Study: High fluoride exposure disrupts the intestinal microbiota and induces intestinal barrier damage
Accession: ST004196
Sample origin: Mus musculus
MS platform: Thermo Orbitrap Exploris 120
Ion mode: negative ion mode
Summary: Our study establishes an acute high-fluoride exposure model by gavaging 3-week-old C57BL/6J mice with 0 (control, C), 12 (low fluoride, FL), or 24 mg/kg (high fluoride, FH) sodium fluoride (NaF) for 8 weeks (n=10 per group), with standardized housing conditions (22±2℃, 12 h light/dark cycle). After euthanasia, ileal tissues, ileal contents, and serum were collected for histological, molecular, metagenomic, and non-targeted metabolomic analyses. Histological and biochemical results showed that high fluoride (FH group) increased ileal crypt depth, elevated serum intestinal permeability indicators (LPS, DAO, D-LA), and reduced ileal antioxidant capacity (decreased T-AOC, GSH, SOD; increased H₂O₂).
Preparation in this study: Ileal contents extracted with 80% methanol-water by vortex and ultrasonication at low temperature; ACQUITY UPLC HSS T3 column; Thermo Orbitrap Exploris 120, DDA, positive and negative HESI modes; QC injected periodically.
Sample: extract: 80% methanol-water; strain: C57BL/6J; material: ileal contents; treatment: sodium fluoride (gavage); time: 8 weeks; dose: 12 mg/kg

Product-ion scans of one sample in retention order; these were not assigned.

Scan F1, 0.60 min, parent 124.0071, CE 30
strong (>30%): 124.0068
medium (5-30%): 79.9572

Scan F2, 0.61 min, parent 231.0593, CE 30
strong (>30%): 104.0350
medium (5-30%): 231.0597
weak (<5%): 74.0246

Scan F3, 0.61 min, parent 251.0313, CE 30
strong (>30%): 124.0071
medium (5-30%): 104.0350 126.0026

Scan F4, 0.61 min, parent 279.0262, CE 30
strong (>30%): 132.0299
medium (5-30%): 124.0071
weak (<5%): 88.0402

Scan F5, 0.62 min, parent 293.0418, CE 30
strong (>30%): 124.0071 146.0455
medium (5-30%): 128.0351
weak (<5%): 102.0559

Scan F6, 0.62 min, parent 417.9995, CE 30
strong (>30%): 124.0070 271.0032
medium (5-30%): 142.0506

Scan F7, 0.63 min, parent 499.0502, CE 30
strong (>30%): 124.0070
medium (5-30%): 249.0214

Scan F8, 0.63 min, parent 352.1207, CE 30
strong (>30%): 124.0071

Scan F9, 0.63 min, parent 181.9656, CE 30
strong (>30%): 124.0070
weak (<5%): 181.9656

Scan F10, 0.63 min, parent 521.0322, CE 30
strong (>30%): 124.0071 271.0033

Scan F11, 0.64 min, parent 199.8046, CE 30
strong (>30%): 74.0069 80.9650 120.0122 136.0071
medium (5-30%): 112.9370 162.8387 164.8358 199.8046

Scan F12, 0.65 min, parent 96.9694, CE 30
strong (>30%): 78.9589 96.9693

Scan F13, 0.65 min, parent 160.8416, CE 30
strong (>30%): 160.8416
weak (<5%): 59.0138 71.0137 73.0294 85.0291 87.0086 89.0241 113.0243 131.0344

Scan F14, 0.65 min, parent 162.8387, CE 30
strong (>30%): 162.8386
weak (<5%): 59.0137 101.0240 103.0035

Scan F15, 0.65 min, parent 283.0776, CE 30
strong (>30%): 61.9882

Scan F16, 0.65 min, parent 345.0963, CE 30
strong (>30%): 124.0070

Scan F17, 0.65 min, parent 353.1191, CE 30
strong (>30%): 132.0299
medium (5-30%): 88.0402 124.0071 221.9509
weak (<5%): 115.0036

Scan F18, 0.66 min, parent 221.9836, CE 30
strong (>30%): 124.0070 134.9189
medium (5-30%): 157.9888
weak (<5%): 146.0455

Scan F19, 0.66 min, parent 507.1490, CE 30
strong (>30%): 124.0071

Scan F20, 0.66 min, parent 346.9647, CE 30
strong (>30%): 199.9688
medium (5-30%): 80.9651 124.0071 124.9912 126.0029 136.0071
weak (<5%): 87.0086

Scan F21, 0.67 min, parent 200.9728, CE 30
strong (>30%): 80.9650 136.0070 137.0106 164.8357 200.9709
medium (5-30%): 74.0068 75.0104 76.0027 81.9643 82.9609 112.9371 120.0122 121.0161 138.0022 163.8391 165.8362 166.8328
weak (<5%): 171.0770

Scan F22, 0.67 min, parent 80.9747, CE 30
strong (>30%): 44.9982 80.9745

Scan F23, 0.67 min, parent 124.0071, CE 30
strong (>30%): 124.0070
medium (5-30%): 79.9572

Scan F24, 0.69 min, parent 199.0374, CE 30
strong (>30%): 74.0068 80.9650 120.0122 136.0070
medium (5-30%): 112.9369 162.8387 164.8357

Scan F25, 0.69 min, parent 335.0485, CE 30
strong (>30%): 167.0206

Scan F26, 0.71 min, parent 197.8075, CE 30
strong (>30%): 162.8387 197.8075
medium (5-30%): 160.8417
weak (<5%): 124.0072

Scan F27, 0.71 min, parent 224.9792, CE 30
strong (>30%): 167.0206

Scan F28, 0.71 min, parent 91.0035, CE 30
strong (>30%): 44.9981

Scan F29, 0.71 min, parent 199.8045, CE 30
strong (>30%): 74.0069 80.9650 120.0122 136.0070 199.8045
medium (5-30%): 112.9370 162.8387 164.8356

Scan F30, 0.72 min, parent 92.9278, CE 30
strong (>30%): 92.9278

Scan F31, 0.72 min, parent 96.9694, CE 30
strong (>30%): 78.9589 96.9695

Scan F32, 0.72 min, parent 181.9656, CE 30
strong (>30%): 124.0071
weak (<5%): 181.9656

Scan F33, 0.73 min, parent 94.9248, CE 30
strong (>30%): 94.9248
weak (<5%): 94.9806 95.0249

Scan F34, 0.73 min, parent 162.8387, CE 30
strong (>30%): 162.8386
weak (<5%): 59.0136 75.0086 91.0548 104.0351 105.0190 119.0500

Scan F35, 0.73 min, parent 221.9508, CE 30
strong (>30%): 134.9189 221.9507
medium (5-30%): 124.0071 146.0456 157.9888
weak (<5%): 112.0015

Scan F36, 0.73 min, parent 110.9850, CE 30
strong (>30%): 41.9984 78.9589 110.9850

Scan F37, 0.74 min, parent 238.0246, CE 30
strong (>30%): 180.0661
medium (5-30%): 150.8927 202.0479 238.0247
weak (<5%): 120.0119 219.9282

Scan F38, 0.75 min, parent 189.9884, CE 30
strong (>30%): 132.0300
medium (5-30%): 133.0138 143.8647
weak (<5%): 88.0402 115.0036

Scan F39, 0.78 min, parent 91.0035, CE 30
strong (>30%): 44.9981

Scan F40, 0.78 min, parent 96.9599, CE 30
strong (>30%): 78.9589 96.9601

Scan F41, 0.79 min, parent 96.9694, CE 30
strong (>30%): 78.9589 96.9693

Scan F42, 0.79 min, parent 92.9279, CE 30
strong (>30%): 92.9278
weak (<5%): 44.9980 47.0023 58.0031

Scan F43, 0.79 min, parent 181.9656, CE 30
strong (>30%): 124.0071
weak (<5%): 181.9651

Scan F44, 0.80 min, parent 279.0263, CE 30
strong (>30%): 132.0300
medium (5-30%): 110.9756 124.0072 133.0139 221.9504
weak (<5%): 88.0402 167.0206 243.0621

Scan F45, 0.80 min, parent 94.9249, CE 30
strong (>30%): 94.9248
medium (5-30%): 95.0249
weak (<5%): 94.9807 94.9954

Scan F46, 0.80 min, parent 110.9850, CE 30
strong (>30%): 41.9985 78.9589
medium (5-30%): 79.9572

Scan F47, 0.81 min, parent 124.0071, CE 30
strong (>30%): 124.0070
medium (5-30%): 79.9572

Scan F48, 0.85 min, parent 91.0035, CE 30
strong (>30%): 44.9981

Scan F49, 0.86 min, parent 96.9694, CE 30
strong (>30%): 78.9589 96.9691

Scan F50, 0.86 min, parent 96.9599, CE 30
strong (>30%): 96.9599
medium (5-30%): 78.9589

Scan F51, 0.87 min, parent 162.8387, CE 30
strong (>30%): 162.8386
weak (<5%): 59.0137 75.0086 89.0244 91.0550 104.0352 105.0191

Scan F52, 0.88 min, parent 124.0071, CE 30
strong (>30%): 124.0070
medium (5-30%): 79.9572

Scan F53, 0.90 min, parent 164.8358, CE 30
strong (>30%): 96.9599 164.8358
medium (5-30%): 96.9693 147.0448
weak (<5%): 50.9820 62.9910 75.0084 150.8560

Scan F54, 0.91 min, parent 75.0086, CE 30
strong (>30%): 75.0086
weak (<5%): 72.9930

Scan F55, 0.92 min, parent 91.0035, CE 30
strong (>30%): 44.9981

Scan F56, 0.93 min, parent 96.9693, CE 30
strong (>30%): 78.9589

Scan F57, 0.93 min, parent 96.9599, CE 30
strong (>30%): 96.9599
weak (<5%): 78.9590

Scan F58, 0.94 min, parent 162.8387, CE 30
strong (>30%): 162.8388
medium (5-30%): 59.0139 73.0294 75.0087 89.0242 91.0552 105.0192

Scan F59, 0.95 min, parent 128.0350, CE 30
strong (>30%): 128.0348
weak (<5%): 84.0454

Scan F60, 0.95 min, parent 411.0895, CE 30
strong (>30%): 167.0206
